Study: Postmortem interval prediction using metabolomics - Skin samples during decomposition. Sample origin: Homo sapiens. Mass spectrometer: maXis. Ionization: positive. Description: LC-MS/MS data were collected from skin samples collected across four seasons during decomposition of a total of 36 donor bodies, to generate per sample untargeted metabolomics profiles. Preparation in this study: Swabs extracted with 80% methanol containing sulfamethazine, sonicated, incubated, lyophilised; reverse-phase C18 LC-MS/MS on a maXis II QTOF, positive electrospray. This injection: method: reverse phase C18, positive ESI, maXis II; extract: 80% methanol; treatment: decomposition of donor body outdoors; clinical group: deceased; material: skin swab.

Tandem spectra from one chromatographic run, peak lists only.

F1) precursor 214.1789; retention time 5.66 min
Product m/z,RA
88.114,41
89.117,6
99.080,26
110.101,6
130.118,7
139.008,5
139.070,4
149.142,5
158.152,4
163.121,5
186.185,7
195.144,8
196.137,5
214.177,100

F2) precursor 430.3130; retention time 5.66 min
Product m/z,RA
130.050,28
148.059,42
149.065,9
173.075,6
196.140,9
233.073,6
281.240,6
385.188,8
394.281,7
396.301,6
412.248,7
412.303,100
413.306,30
428.292,10

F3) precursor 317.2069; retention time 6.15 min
Product m/z,RA
105.033,22
135.111,9
149.059,56
150.064,39
151.066,8
187.126,8
189.129,7
201.130,7
269.238,7
297.234,11
299.196,5
315.222,6
315.304,7
317.204,100

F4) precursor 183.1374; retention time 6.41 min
Product m/z,RA
96.092,47
97.101,67
121.110,52
126.067,21
138.077,44
164.149,100
165.087,69

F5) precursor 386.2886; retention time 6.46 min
Product m/z,RA
95.081,3
97.104,3
102.057,21
130.049,66
131.055,6
148.060,100
149.063,3
213.133,3
221.227,3
239.231,14
368.223,3
368.263,6
369.277,3
386.285,72

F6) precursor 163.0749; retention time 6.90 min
Product m/z,RA
105.033,100

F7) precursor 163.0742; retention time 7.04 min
Product m/z,RA
105.030,100

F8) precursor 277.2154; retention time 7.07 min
Product m/z,RA
107.092,55
111.077,55
121.099,77
123.117,100
137.133,57
145.054,44
160.103,54
161.129,91
163.097,62
179.142,46
181.117,59
193.165,46
196.149,52
259.192,54

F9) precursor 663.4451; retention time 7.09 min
Product m/z,RA
195.098,27
247.130,100
248.135,19
251.119,27
267.116,33
318.219,15
319.221,13
351.212,15
365.137,11
367.209,17
451.265,31
491.336,20
661.432,23
663.444,43

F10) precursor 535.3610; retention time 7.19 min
Product m/z,RA
165.088,14
183.175,14
207.132,100
208.142,8
249.132,12
251.127,26
252.126,8
267.154,35
293.208,10
298.131,23
299.132,8
532.371,10
533.341,9
535.361,57

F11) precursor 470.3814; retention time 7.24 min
Product m/z,RA
155.106,14
167.107,16
170.113,9
177.124,8
213.151,9
278.218,18
279.227,9
285.226,8
298.274,100
299.278,41
352.286,9
353.276,9
468.349,8
470.383,8

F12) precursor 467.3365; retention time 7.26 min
Product m/z,RA
95.090,17
97.102,19
109.099,26
123.110,16
177.130,30
189.117,16
277.184,18
277.216,37
280.256,16
293.175,22
295.231,41
298.273,100
452.381,19
465.325,16

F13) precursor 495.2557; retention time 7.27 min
Product m/z,RA
101.054,2
182.155,2
183.137,3
224.179,2
277.220,2
279.226,2
293.215,2
295.226,2
339.295,2
383.134,3
439.195,17
492.382,2
493.319,7
495.253,100

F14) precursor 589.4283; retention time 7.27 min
Product m/z,RA
96.089,3
189.107,4
277.215,18
278.225,3
279.232,9
293.188,5
293.212,4
295.158,3
295.226,11
395.207,4
411.365,4
587.301,4
587.428,3
589.428,100

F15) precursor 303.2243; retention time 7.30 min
Product m/z,RA
89.012,24
109.103,19
135.034,26
145.094,100
147.097,37
181.098,23
201.128,29
201.151,24
220.866,19
229.144,26
243.218,23
261.138,27
266.248,41
283.249,26

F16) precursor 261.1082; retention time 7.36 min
Product m/z,RA
93.985,1
111.119,2
123.122,3
129.131,3
164.148,2
224.198,2
241.201,3
242.183,2
242.208,4
245.208,1
245.235,3
261.109,100

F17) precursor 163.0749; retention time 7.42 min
Product m/z,RA
105.036,100
106.040,23
121.100,24
163.073,82

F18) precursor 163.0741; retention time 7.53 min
Product m/z,RA
96.983,15
105.033,100

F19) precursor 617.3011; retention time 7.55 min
Product m/z,RA
259.035,5
269.139,9
315.097,16
316.092,3
331.089,5
333.104,4
351.218,4
389.159,7
515.226,3
543.232,3
561.224,3
561.250,3
615.420,5
617.305,100

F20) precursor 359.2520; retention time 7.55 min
Product m/z,RA
83.090,4
95.085,3
105.039,3
123.044,3
123.105,4
163.057,8
185.114,3
205.182,4
265.257,5
279.236,3
281.287,4
340.284,3
341.302,6
359.256,100

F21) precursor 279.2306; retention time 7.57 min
Product m/z,RA
95.088,100
114.098,28
121.100,47
123.115,57
137.099,42
141.093,45
151.141,44
161.125,35
179.115,27
205.110,29
222.162,27
243.199,36
261.225,32
277.179,27

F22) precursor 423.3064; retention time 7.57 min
Product m/z,RA
129.093,57
130.095,14
135.114,14
179.139,14
180.984,34
243.213,15
277.220,64
279.237,25
299.159,16
319.257,14
335.254,100
408.336,22
421.356,23
423.309,37

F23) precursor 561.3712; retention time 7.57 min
Product m/z,RA
165.088,17
207.134,100
227.168,17
249.144,98
250.148,13
251.125,68
252.130,23
267.154,94
298.134,33
335.260,13
541.357,22
558.410,18
559.328,23
559.412,65

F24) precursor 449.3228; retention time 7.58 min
Product m/z,RA
109.101,21
133.105,19
169.074,19
176.119,19
267.215,17
277.203,25
303.233,47
331.253,21
393.345,17
433.223,17
446.283,21
447.250,18
447.301,41
449.327,100

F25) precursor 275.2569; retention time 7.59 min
Product m/z,RA
93.069,84
105.063,77
177.089,53
179.128,96
217.195,45
238.228,32
241.185,66
244.150,97
249.227,100
258.136,53
258.874,16
259.247,58

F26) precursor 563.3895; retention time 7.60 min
Product m/z,RA
165.089,25
207.094,26
207.132,81
208.103,16
208.138,21
249.144,45
251.123,59
266.151,18
267.150,45
298.141,100
337.239,14
560.423,22
561.388,40
563.383,68

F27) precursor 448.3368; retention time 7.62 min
Product m/z,RA
155.103,4
179.141,3
189.077,4
249.220,3
276.190,4
277.210,11
278.239,3
293.196,3
303.237,4
332.196,3
430.374,3
446.238,8
446.296,8
448.335,100

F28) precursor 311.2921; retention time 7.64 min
Product m/z,RA
123.117,22
135.117,27
149.128,44
177.164,28
247.239,65
248.245,30
265.231,30
265.255,51
266.260,22
275.207,22
277.216,34
293.213,45
295.222,22
311.289,100

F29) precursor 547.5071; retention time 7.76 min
Product m/z,RA
97.052,30
109.102,29
254.165,42
269.167,30
303.160,32
309.268,50
317.202,37
335.218,38
419.232,43
501.353,48
529.488,100
545.341,38
545.376,29
547.507,58

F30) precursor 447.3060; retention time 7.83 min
Product m/z,RA
167.060,15
259.031,11
277.215,8
303.153,7
303.228,100
304.228,22
332.295,7
402.346,7
427.351,7
445.195,8
445.226,48
445.321,9
445.364,10
447.300,47

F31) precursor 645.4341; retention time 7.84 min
Product m/z,RA
207.100,15
247.130,13
249.144,34
291.193,45
292.196,11
333.202,73
334.218,9
335.178,18
335.214,18
351.213,55
365.286,9
628.469,9
643.452,16
645.434,100

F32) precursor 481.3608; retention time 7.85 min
Product m/z,RA
81.069,10
139.113,10
180.144,12
201.149,10
210.200,16
230.146,15
291.186,15
295.231,12
321.275,11
323.268,11
465.346,12
479.305,16
479.342,23
481.361,100

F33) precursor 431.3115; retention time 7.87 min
Product m/z,RA
95.083,5
98.102,3
145.107,3
173.083,4
191.142,4
213.141,4
222.161,4
273.211,4
278.231,3
293.188,5
297.240,4
297.289,4
415.336,6
431.313,100

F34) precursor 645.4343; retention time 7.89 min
Product m/z,RA
208.107,7
249.140,17
291.191,76
292.194,10
333.204,75
334.203,9
335.191,21
350.178,7
351.214,39
352.210,9
382.191,7
585.424,8
643.435,12
645.433,100

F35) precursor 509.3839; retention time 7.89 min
Product m/z,RA
93.073,38
95.087,43
123.109,55
126.089,44
189.113,81
211.144,72
213.146,89
227.134,60
229.144,96
235.125,68
265.259,47
337.271,91
492.393,40
507.370,100

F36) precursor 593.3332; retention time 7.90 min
Product m/z,RA
189.098,14
244.210,17
275.190,15
277.221,24
279.224,31
291.179,17
295.223,29
300.210,14
421.208,14
590.390,16
591.304,22
591.390,25
591.456,19
593.328,100

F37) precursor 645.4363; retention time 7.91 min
Product m/z,RA
208.107,16
247.119,12
249.149,13
289.159,8
291.192,95
292.192,17
333.199,76
334.216,13
335.174,22
335.220,12
336.189,9
351.207,41
643.468,8
645.432,100

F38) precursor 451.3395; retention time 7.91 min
Product m/z,RA
109.103,13
123.079,17
157.119,14
159.120,13
165.085,12
167.104,12
173.115,16
213.148,12
279.239,11
331.196,13
393.202,12
434.355,15
449.313,23
451.337,100

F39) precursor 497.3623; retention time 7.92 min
Product m/z,RA
129.044,30
151.101,30
169.129,34
184.128,40
215.139,53
217.142,33
242.188,29
269.163,31
271.148,45
295.267,34
480.377,31
481.376,54
495.331,72
497.368,100

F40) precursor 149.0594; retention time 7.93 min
Product m/z,RA
105.027,19
149.059,100

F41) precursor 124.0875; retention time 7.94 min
Product m/z,RA
124.043,8
124.087,100

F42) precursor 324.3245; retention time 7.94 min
Product m/z,RA
95.079,23
149.130,20
167.141,17
179.111,21
199.167,22
225.154,21
247.242,36
261.191,18
265.257,77
266.242,36
283.261,100
305.252,21
307.204,18
324.325,77

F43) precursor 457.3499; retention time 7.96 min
Product m/z,RA
173.081,69
183.149,16
187.151,16
211.133,17
211.203,26
229.092,26
229.144,100
230.139,33
269.249,87
323.302,55
324.274,17
395.294,20
455.293,17
455.337,20

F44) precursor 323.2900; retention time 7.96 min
Product m/z,RA
88.101,70
95.086,64
97.104,56
109.070,80
111.108,73
166.132,75
185.142,55
193.101,55
265.171,64
283.232,67
283.267,67
303.093,57
305.239,55
321.290,100

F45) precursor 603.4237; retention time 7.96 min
Product m/z,RA
175.137,52
185.113,39
237.152,46
251.205,44
261.094,59
262.107,47
275.193,46
277.219,51
295.208,50
315.101,42
411.208,59
601.310,96
601.444,100
603.429,93

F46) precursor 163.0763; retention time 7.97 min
Product m/z,RA
105.032,100

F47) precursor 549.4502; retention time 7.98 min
Product m/z,RA
153.139,10
161.133,11
177.123,10
179.144,12
189.110,40
195.134,12
196.143,9
237.221,27
277.216,100
295.228,72
296.223,15
377.328,12
378.353,11
431.360,12

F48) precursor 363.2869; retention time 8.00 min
Product m/z,RA
151.110,2
165.134,2
169.091,1
179.153,1
187.111,2
252.128,2
253.192,2
262.211,1
286.200,2
317.334,2
345.306,1
358.218,1
361.274,3
363.285,100

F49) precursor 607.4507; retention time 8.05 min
Product m/z,RA
177.120,26
179.133,41
189.114,62
195.132,41
247.133,26
277.215,100
278.178,27
278.220,39
279.234,38
295.228,90
308.216,37
328.205,31
605.339,30
605.423,46

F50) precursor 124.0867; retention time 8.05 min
Product m/z,RA
124.082,100

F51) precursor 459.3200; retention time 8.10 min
Product m/z,RA
109.101,12
144.111,9
149.137,9
171.138,11
210.179,21
257.207,9
293.206,10
297.278,20
439.352,11
440.369,12
457.291,17
457.350,21
457.373,15
459.319,100

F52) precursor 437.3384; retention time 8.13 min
Product m/z,RA
97.065,17
123.084,17
129.095,19
172.137,18
199.152,18
220.196,19
241.197,18
280.238,26
287.183,18
295.184,17
298.244,19
403.301,20
435.366,21
437.336,100

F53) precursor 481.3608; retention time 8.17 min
Product m/z,RA
95.087,31
165.120,24
210.181,76
215.165,25
228.197,50
246.152,32
246.206,100
323.299,26
464.395,38
464.418,53
465.324,32
479.347,45
479.420,29
481.360,70

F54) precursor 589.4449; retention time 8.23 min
Product m/z,RA
121.100,12
151.110,9
171.103,13
179.138,22
189.116,11
241.189,11
277.218,100
278.209,33
291.186,9
293.187,12
295.224,51
296.222,21
306.199,10
587.418,17

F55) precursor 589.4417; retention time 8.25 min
Product m/z,RA
95.086,13
125.098,14
179.108,18
179.136,15
189.108,14
190.115,10
263.255,9
277.215,100
278.225,22
289.160,14
295.191,24
295.222,37
306.209,22
307.204,10

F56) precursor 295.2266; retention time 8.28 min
Product m/z,RA
98.100,28
101.052,22
107.090,23
125.100,40
151.116,23
164.111,24
166.130,23
173.116,38
189.102,28
212.188,30
277.143,22
277.207,100
278.219,45
293.182,26

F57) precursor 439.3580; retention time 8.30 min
Product m/z,RA
109.104,74
163.103,100
173.101,73
187.149,62
223.143,64
233.160,67
244.116,82
245.197,74
245.230,60
270.220,62
271.194,75
326.239,84
419.273,69
437.340,79

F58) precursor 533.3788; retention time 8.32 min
Product m/z,RA
91.058,10
109.104,10
121.097,13
125.095,9
157.123,12
261.215,8
265.212,10
271.090,13
277.112,8
321.277,10
397.280,8
530.395,9
531.351,21
533.381,100

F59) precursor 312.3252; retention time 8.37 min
Product m/z,RA
102.084,6
147.104,5
149.041,4
173.111,7
175.120,6
181.078,5
211.123,5
268.229,5
293.156,5
293.208,8
295.229,6
310.216,4
310.310,5
312.323,100

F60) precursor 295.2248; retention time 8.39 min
Product m/z,RA
91.056,33
95.087,29
107.084,25
109.095,26
141.132,30
145.083,28
175.124,26
189.109,52
197.138,24
277.219,100
278.213,29
279.232,71
293.175,26
293.216,35
